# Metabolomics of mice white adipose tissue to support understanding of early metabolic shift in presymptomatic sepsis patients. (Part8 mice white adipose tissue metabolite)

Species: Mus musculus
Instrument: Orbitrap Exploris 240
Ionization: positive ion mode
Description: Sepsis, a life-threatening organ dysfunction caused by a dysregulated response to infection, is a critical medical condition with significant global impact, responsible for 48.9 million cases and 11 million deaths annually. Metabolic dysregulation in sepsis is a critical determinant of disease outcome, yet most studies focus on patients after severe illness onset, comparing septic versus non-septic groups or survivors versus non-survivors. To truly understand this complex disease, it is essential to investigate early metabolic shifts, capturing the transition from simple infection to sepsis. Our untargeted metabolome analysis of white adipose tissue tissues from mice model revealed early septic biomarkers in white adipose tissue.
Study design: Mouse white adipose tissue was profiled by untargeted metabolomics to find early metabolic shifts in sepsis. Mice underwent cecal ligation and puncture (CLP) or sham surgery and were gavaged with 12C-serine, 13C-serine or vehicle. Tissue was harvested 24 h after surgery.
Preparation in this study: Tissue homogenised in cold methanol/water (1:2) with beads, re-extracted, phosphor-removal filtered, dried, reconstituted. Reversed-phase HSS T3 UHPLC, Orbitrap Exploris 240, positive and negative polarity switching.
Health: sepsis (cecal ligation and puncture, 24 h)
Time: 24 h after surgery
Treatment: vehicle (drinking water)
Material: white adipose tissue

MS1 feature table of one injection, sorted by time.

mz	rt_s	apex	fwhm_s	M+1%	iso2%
173.081	373	3.2e5	3	-	-
305.157	373	2.5e5	3	-	-
171.115	373	2.4e5	3	-	-
190.107	373	2.4e5	3	-	-
86.096	373	1.8e5	11	-	-
109.101	373	1.6e5	3	-	-
185.115	373	1.3e5	3	-	-
137.060	373	9.9e4	4	-	-
127.125	373	7.1e4	3	-	-
374.238	373	2.8e5	5	-	-
534.813	373	2.3e5	3	75	-
713.083	373	1.9e5	3	82	-
357.212	373	1.9e5	4	-	-
195.063	373	1.4e5	3	-	-
607.676	373	1.3e5	3	95	-
472.240	373	1.3e5	3	-	-
549.986	373	1.2e5	3	-	-
535.064	374	2.6e5	3	-	-
432.281	374	2.1e5	3	-	-
451.266	374	2.0e5	3	-	-
576.370	374	9.5e4	6	60	-
384.582	374	7.7e4	5	-	-
658.176	375	1.2e5	2	-	-
682.496	375	1.0e5	3	-	-
818.794	375	1.0e5	3	-	-
818.591	375	1.0e5	3	-	-
819.195	375	7.5e4	3	-	-
372.187	376	4.7e5	3	-	-
277.118	376	1.9e5	3	-	-
295.129	376	1.9e5	3	-	-
217.155	376	1.8e5	2	-	-
170.118	376	1.3e5	4	-	-
171.065	376	1.1e5	3	-	-
680.331	376	1.0e5	3	-	-
818.994	376	9.1e4	3	-	-
682.329	376	8.8e4	3	-	-
157.086	376	2.2e5	5	-	-
187.144	376	1.9e5	3	-	-
97.065	376	1.4e5	7	-	-
133.076	377	8.2e5	3	7	-
209.138	377	6.6e5	3	-	-
69.070	377	1.0e5	8	-	-
103.075	377	7.6e4	8	-	-
175.096	378	7.5e4	4	-	-
341.181	378	2.7e5	3	-	-
330.212	378	2.6e5	4	-	-
122.096	378	2.0e5	4	-	-
484.788	378	1.4e5	3	42	-
690.789	378	1.1e5	3	-	-
360.238	378	1.0e5	3	-	-
690.588	378	9.2e4	3	-	-
263.149	378	9.0e4	3	-	-
823.799	378	8.3e4	3	-	-
197.066	378	7.4e4	5	-	-
183.050	378	7.3e4	5	-	-
294.861	379	4.4e5	3	50	-
227.175	379	3.6e5	4	14	-
950.692	379	1.8e5	3	-	-
215.093	379	1.6e5	35	-	-
540.363	379	1.3e5	7	-	-
145.086	379	1.1e5	4	-	-
185.078	379	9.7e4	3	-	-
824.000	379	7.6e4	3	-	-
658.691	379	7.3e4	3	-	-
169.086	380	3.4e5	5	-	-
950.492	380	2.2e5	3	-	-
950.291	380	2.2e5	3	-	-
792.077	380	2.1e5	3	-	-
828.090	380	1.9e5	3	90	-
827.922	380	1.7e5	3	108	-
187.096	380	1.6e5	4	-	-
791.910	380	1.5e5	3	150	-
950.091	380	1.4e5	3	-	-
204.123	380	1.4e5	3	-	-
344.207	380	1.4e5	3	-	-
199.144	380	1.3e5	3	-	-
792.412	380	1.2e5	3	-	-
949.890	380	9.7e4	3	84	-
183.102	380	5.8e5	5	11	-
794.412	380	3.7e5	3	74	-
953.094	380	3.5e5	3	-	-
794.246	380	3.1e5	3	116	-
952.893	380	2.8e5	3	-	-
953.295	380	2.5e5	3	-	-
953.494	380	1.9e5	3	-	-
284.170	380	1.4e5	3	-	-
388.233	380	1.2e5	3	-	-
267.144	380	8.8e4	3	-	-
152.020	380	8.2e4	4	-	-
266.148	380	8.0e4	3	-	-
173.081	380	7.5e4	5	-	-
201.112	380	7.4e4	11	-	-
278.186	381	6.8e5	3	33	-
239.137	381	2.0e5	4	-	-
555.364	381	1.4e5	3	-	-
149.023	381	1.3e5	4	-	-
540.029	381	1.2e5	8	-	-
318.191	381	1.1e5	3	-	-
223.094	381	1.0e5	21	-	-
405.273	381	7.2e4	8	73	-
